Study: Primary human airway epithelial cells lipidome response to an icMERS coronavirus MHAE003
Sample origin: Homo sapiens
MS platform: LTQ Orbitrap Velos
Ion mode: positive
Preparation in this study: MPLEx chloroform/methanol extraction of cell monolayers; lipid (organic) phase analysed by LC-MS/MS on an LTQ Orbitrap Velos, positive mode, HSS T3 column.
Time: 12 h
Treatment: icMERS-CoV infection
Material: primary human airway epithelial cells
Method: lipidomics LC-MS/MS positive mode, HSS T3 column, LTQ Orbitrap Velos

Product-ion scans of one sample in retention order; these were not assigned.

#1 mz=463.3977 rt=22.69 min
351.405 100
445.536 10
352.031 9
391.446 6
405.465 4
446.366 4
197.246 3
419.451 3
350.793 2
448.518 2

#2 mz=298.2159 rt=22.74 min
281.321 100
263.299 28
270.312 21
208.256 11
185.238 11
200.246 9
255.807 6
147.173 6
241.147 6
210.889 6

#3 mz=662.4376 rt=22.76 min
184.094 100
549.607 11
564.543 11
550.620 9
644.708 8
645.535 4
643.861 4
602.546 2

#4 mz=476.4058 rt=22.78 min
364.439 100
458.492 10
365.377 8
459.428 7
433.414 6
431.414 6
209.244 5
415.417 5
420.472 3

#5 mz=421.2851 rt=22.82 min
258.185 100
266.284 57
220.169 46
421.285 37
202.122 22
267.287 20
164.107 16
404.258 14
200.106 8
201.114 7
155.010 5
376.259 3
95.085 3
109.101 2
139.072 2

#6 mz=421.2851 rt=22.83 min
258.289 100
220.240 51
404.488 18
155.064 15
202.252 11
258.938 11
220.850 8
376.443 7
365.400 5
200.218 5
139.143 3

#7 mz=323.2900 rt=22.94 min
267.337 100
123.149 64
165.201 55
221.280 34
225.253 22
183.161 18
197.196 17
169.203 16
121.092 14
149.136 13
85.053 11
288.163 11
155.181 11

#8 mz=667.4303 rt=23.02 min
184.073 100
651.470 22
609.438 14
181.081 12
309.280 12
111.884 12
106.917 11
426.688 11
261.328 11
113.845 11
135.994 11
639.413 10
474.902 10
278.920 9
535.638 9
609.713 9
450.811 9

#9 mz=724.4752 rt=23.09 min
690.632 100
675.640 98
692.572 44
674.655 21
647.667 13
548.512 9
706.674 8
715.375 7
625.740 6
707.545 5
665.626 4
626.681 3
691.233 3
184.163 3
676.509 2
637.499 2

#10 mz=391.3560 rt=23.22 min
373.444 100
149.147 35
279.272 28
123.113 19
151.196 17
109.126 17
97.103 14
333.321 10
167.095 9
137.140 9
261.217 8
335.316 8
125.117 8
307.349 6
177.231 6
165.200 5
355.419 5
374.352 5

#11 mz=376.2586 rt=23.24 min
358.376 100
293.273 25
320.391 25
302.323 15
359.329 14
319.278 7
341.302 7
348.395 6
207.217 5
313.306 5
318.331 5
109.144 4
182.235 4
334.232 4
249.271 4
274.293 3
123.066 3
303.239 3

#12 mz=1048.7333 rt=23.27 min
1031.979 100
309.383 54
353.378 10
441.370 7
723.606 4
485.441 4
335.397 4
987.979 3
1030.587 3
529.595 2
1032.880 2

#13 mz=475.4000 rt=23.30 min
419.320 100
363.353 69
321.342 18
457.533 17
460.508 13
364.326 9
403.494 7
401.285 4
209.191 3
456.767 2
466.469 2
417.356 2

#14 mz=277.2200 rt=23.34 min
175.206 100
163.183 15
135.102 7
149.125 6
151.160 4
69.094 4
137.145 4
123.154 2

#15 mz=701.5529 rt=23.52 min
643.706 100
683.736 44
665.676 27
641.646 21
589.785 12
684.711 11
642.657 10
588.758 9
603.760 8
669.718 7
640.794 7
184.154 6
656.840 6
616.495 5
517.615 5
615.683 5
547.675 5
644.589 5

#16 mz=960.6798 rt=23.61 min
943.937 100
309.385 63
943.110 12
353.400 8
441.469 7
635.680 3
485.559 3
310.344 3
899.938 3
529.493 2
397.383 2

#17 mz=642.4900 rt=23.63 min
489.535 100
612.643 62
624.666 33
556.598 28
530.526 17
526.618 13
586.681 13
488.543 9
490.531 9
569.637 8
555.697 8
627.678 6
459.537 5
625.599 5
557.618 5
582.593 3
154.137 3
377.392 3

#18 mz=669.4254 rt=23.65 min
171.137 100
199.169 98
200.172 30
172.141 20
583.259 15
369.182 15
639.323 14
613.271 9
376.258 9
433.152 8
653.467 7
387.191 6
331.132 6
549.483 6
181.082 5
283.261 5
292.197 5
123.042 5

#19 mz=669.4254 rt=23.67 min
475.527 100
651.506 89
613.461 73
639.503 70
611.657 58
571.666 44
199.210 44
609.559 39
610.578 34
557.602 30
171.205 26
660.726 26
652.362 23
653.743 21
593.693 15
584.534 15
200.187 15
595.631 15

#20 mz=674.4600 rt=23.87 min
601.430 100
545.474 57
657.656 53
656.951 33
639.651 23
616.728 17
583.570 13
561.674 9
576.584 9
554.536 8
562.706 8
615.755 7
614.662 7
184.232 5
655.864 5
617.870 4
602.628 4
544.217 4

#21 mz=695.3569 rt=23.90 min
687.143 100
677.554 89
184.186 83
676.820 80
635.690 63
611.814 61
637.444 61
621.554 59
597.742 48
618.606 41
635.000 40
583.552 38
509.560 37
632.652 36
678.748 35
675.108 34
595.733 34
639.575 34

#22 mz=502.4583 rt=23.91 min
391.129 100
140.182 66
251.304 43
364.366 16
485.520 14
329.167 7
392.263 5

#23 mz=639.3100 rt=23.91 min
583.248 100
527.185 30
582.245 22
639.311 18
526.182 14
395.090 7
394.089 7
393.086 4
338.026 3
339.028 3
471.122 3
337.023 2
515.372 2
470.123 2

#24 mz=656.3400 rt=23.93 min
377.261 100
376.258 84
611.423 67
292.200 28
543.439 22
293.203 21
527.364 18
337.025 13
581.247 12
469.112 12
639.298 10
143.876 9
485.266 8
485.194 8
503.449 8
396.139 7
355.224 7
501.853 7

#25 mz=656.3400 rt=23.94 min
639.547 100
611.607 13
610.600 12
638.787 8
543.681 5
640.418 4
502.609 2
544.676 2

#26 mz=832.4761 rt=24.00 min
355.180 100
745.726 73
720.792 59
196.170 54
814.961 50
647.850 34
815.873 32
195.152 30
281.158 22
772.602 22
503.168 19
659.550 19
719.786 17
791.614 16
800.782 16
797.798 15
577.380 13
626.802 11

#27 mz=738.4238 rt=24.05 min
639.503 100
283.262 94
720.582 76
284.340 72
721.767 61
637.426 58
704.654 56
719.873 42
693.668 42
689.787 41
576.618 40
638.493 40
626.621 37
544.430 35
677.702 33
706.668 31
680.652 30
553.692 28

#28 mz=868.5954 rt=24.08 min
851.828 100
851.198 12
852.590 4
569.514 2

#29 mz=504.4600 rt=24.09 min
391.529 100
390.589 43
364.535 42
363.569 18
392.635 10
140.226 7
365.582 4
141.241 3
389.616 3
251.371 2
252.353 2

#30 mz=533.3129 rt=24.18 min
392.477 100
420.471 45
515.619 37
391.483 30
421.512 13
393.249 10
419.473 9
514.557 7
377.466 7
525.004 5
475.535 4
265.301 3
496.768 2
476.516 2

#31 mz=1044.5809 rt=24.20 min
1028.025 100
1027.058 20
1009.922 11
1003.891 10
932.910 9
1026.233 9
959.667 9
916.060 8
678.538 7
807.526 6
719.558 6
943.762 6
243.231 6
971.118 6
310.155 5
953.119 5
809.806 5
837.547 5

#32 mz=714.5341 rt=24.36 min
697.740 100
697.104 11
698.366 5
415.421 5

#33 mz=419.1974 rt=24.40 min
401.404 100
363.327 98
345.291 28
402.187 9
400.694 7
364.153 5
362.691 4
307.333 4
265.275 3
373.669 2

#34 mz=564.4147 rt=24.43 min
480.527 100
508.560 46
481.326 7
546.633 5
424.473 2

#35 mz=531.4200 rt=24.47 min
419.435 100
377.455 12
420.167 9
516.595 5
513.579 4
265.316 2

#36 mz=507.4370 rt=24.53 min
395.480 100
396.202 8
489.552 4
447.514 4
490.535 2

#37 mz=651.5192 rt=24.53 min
184.073 100
564.414 59
185.076 15
651.526 5
480.356 5
508.353 2

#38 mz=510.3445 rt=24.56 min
312.158 100
244.233 56
397.483 45
429.962 33
164.192 11
431.899 11
491.668 10
398.447 7
283.349 7
200.119 3
419.496 2
446.667 2
227.283 2
422.457 2

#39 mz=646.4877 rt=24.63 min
534.608 100
631.712 19
599.735 18
541.671 10
492.595 7
535.336 6
533.778 4
574.698 3

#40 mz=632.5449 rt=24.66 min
408.294 100
632.545 78
520.419 65
254.172 8
478.422 3
366.297 2

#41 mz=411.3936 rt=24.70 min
393.438 100
355.254 38
369.391 10
392.480 9
394.416 8
217.092 8
351.371 5
353.381 5
309.236 5
289.321 5
383.437 4
323.361 4
269.330 3
338.412 3
356.327 3
299.375 3
368.314 3
271.338 3

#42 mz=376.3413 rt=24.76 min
293.186 100
302.186 91
131.070 67
113.060 66
292.203 41
358.248 38
136.075 34

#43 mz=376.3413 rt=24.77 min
131.124 100
113.087 37
320.376 10
95.100 6
109.128 4
359.343 4
132.078 2

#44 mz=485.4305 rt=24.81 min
467.472 100
468.520 35
429.336 23
363.406 19
425.398 15
443.470 11
439.526 10
383.450 10
422.516 10
457.427 8
400.173 7
428.673 6
438.451 6
359.368 6
449.500 6
477.061 5
441.499 5
401.460 5

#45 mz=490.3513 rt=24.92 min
473.431 100
472.520 21
347.263 18
434.364 13
445.461 5
416.327 3
417.378 3
378.429 3
433.360 2
474.224 2

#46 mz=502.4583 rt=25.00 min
390.474 100
363.449 39
485.495 13
389.477 9
484.571 8
140.174 6
251.296 3
457.528 3
391.306 3

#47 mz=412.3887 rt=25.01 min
367.328 100
396.480 73
99.131 46
287.329 33
368.674 30
313.314 30
385.669 28
352.679 24
149.186 21
273.232 17
123.153 16
349.760 16
383.677 12
100.103 12
351.427 11

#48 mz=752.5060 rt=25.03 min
718.747 100
703.681 79
720.707 39
702.791 17
734.684 11
675.754 10
693.692 8
548.552 7
706.438 4
717.682 4
719.545 3
735.718 3
654.901 3
667.448 3
694.647 3
704.429 3
283.319 3
685.749 3

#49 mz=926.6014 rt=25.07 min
814.921 100
909.823 67
813.918 57
569.689 23
613.609 18
908.932 18
310.291 16
839.992 9
742.045 9
842.012 8
745.794 8
908.067 8
507.347 6
841.098 6
865.863 6
728.869 6
844.881 5
551.745 5

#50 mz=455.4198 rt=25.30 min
140.180 100
140.816 16
399.460 9
420.654 4
395.454 3
380.725 3
381.660 2
419.651 2

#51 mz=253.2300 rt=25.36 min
195.196 100
140.163 52
211.225 45
196.974 43
237.016 35
151.075 26
182.219 25
177.110 8
189.190 7
197.855 7

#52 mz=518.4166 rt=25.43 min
406.396 100
321.368 32
444.517 30
500.545 18
458.526 15
501.468 15
311.368 14
149.064 7
138.154 6
347.394 6
209.207 5
441.433 5
473.457 5
407.063 5
459.436 3
509.944 3
483.516 3
460.549 2

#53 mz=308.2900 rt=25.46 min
220.266 100
234.263 98
178.221 72
291.300 45
138.131 27
196.183 26
109.127 21
133.147 21
289.702 20
209.229 19
177.162 15
124.060 14
238.169 14
292.278 12
138.997 11

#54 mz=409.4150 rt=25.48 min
391.469 100
140.178 32
287.301 16
392.442 11
373.436 9
353.335 6
149.123 5
335.402 5
363.413 5
377.439 4
349.386 4
351.402 3
345.396 3
165.187 3
151.170 3
123.110 2
279.286 2
367.335 2

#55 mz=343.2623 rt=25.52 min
217.174 100
287.299 38
217.843 12
189.161 12
326.331 4

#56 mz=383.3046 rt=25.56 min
327.281 100
365.433 79
301.271 19
309.323 17
155.147 17
138.165 16
366.400 16
225.221 15
185.219 13
257.301 11
325.393 6
267.272 6
281.297 5
321.391 5
271.303 5
139.145 5
123.112 4
328.132 4

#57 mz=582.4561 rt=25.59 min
565.636 100
564.771 18
524.599 9
519.545 5
563.693 5
526.379 5
301.365 4
523.729 4
537.587 4
521.693 3
539.493 2

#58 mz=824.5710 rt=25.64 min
227.229 100
807.773 40
171.174 18
806.949 10
487.393 4
431.424 3
228.086 3
531.399 2

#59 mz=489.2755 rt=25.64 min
359.140 100
303.078 47
415.238 22
433.213 20
319.109 14
377.151 14
375.171 13
471.301 10
361.192 3
321.088 2
263.046 2

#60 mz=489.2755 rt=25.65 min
433.344 100
471.397 26
415.346 12
359.273 6
434.250 3

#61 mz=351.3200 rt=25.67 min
109.146 100
123.155 87
151.132 59
294.142 58
310.313 46
137.082 36
189.244 29
332.676 28
277.341 27
225.281 27
107.115 13

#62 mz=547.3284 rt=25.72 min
529.555 100
528.559 27
487.521 24
489.525 21
530.558 21
488.530 15
491.349 10
503.539 8
486.473 7
511.541 6
434.496 6
485.462 6
483.534 6
502.468 6
431.480 5
484.515 5
515.737 4
504.578 4

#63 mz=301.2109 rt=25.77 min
217.252 100
203.233 50
227.267 28
246.304 14
216.072 11
272.795 10
273.710 8
159.947 7
152.923 7
142.097 6
161.027 6
264.269 6

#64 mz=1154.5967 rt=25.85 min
1069.284 100
1137.961 98
1042.241 87
1137.248 84
877.026 72
1067.960 54
1111.076 52
898.550 48
1131.925 43
1043.438 43
870.907 41
1092.682 39
1121.709 39
1036.719 37
856.926 36
1123.072 34
873.931 33
795.680 32

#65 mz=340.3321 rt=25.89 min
322.396 100
323.322 18
284.355 9
186.231 5
220.208 2
299.296 2

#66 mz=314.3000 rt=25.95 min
297.068 100
109.134 56
123.150 40
137.158 23
96.132 10
151.179 10
139.143 6
152.142 5
201.259 3
187.208 3
241.151 3

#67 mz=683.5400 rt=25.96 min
627.283 100
369.182 62
571.222 20
599.252 18
683.536 11
655.315 10
353.153 9
427.189 9
313.120 8
543.192 8
516.403 7
597.469 6
283.108 5
573.412 5
647.448 5
653.533 5
259.108 4
353.263 4

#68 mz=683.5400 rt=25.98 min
627.524 100
429.273 21
647.689 19
628.568 16
665.696 12
571.540 12
653.773 9
369.416 8
427.361 7
597.740 6
355.231 6
666.571 5
341.179 4
530.589 4
516.677 4
625.617 3
655.606 2

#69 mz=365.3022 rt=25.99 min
97.099 100
309.362 73
123.126 67
305.380 46
243.250 43
253.126 32
165.170 23
179.202 23
235.222 22
211.250 17
239.244 16
141.110 13
139.060 12
251.311 12
273.316 10

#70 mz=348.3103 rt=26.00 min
330.361 100
331.360 49
151.118 41
152.084 25
89.113 17
165.200 11
304.361 9
288.260 9
153.993 8
222.165 8
219.234 8
313.299 8
134.131 7
316.378 7
291.358 7
332.388 6
285.337 5
267.312 5

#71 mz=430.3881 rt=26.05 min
312.297 100
311.294 35
430.388 3

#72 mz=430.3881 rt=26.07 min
313.047 100
413.384 29
371.393 11
343.183 7
321.076 7
319.201 4
120.157 4
375.408 3
314.124 3

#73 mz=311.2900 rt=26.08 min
191.246 100
255.247 84
149.184 71
109.075 43
177.190 35
137.141 25
179.232 23
181.223 13
153.186 10
183.237 8
234.144 7
133.160 6

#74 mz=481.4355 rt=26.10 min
463.548 100
425.431 33
464.482 22
445.533 18
423.463 13
407.481 12
437.461 7
397.490 7
449.524 7
229.269 6
359.380 6
424.437 5
337.343 4
405.497 4
419.476 3
439.438 3
401.453 3
253.296 3
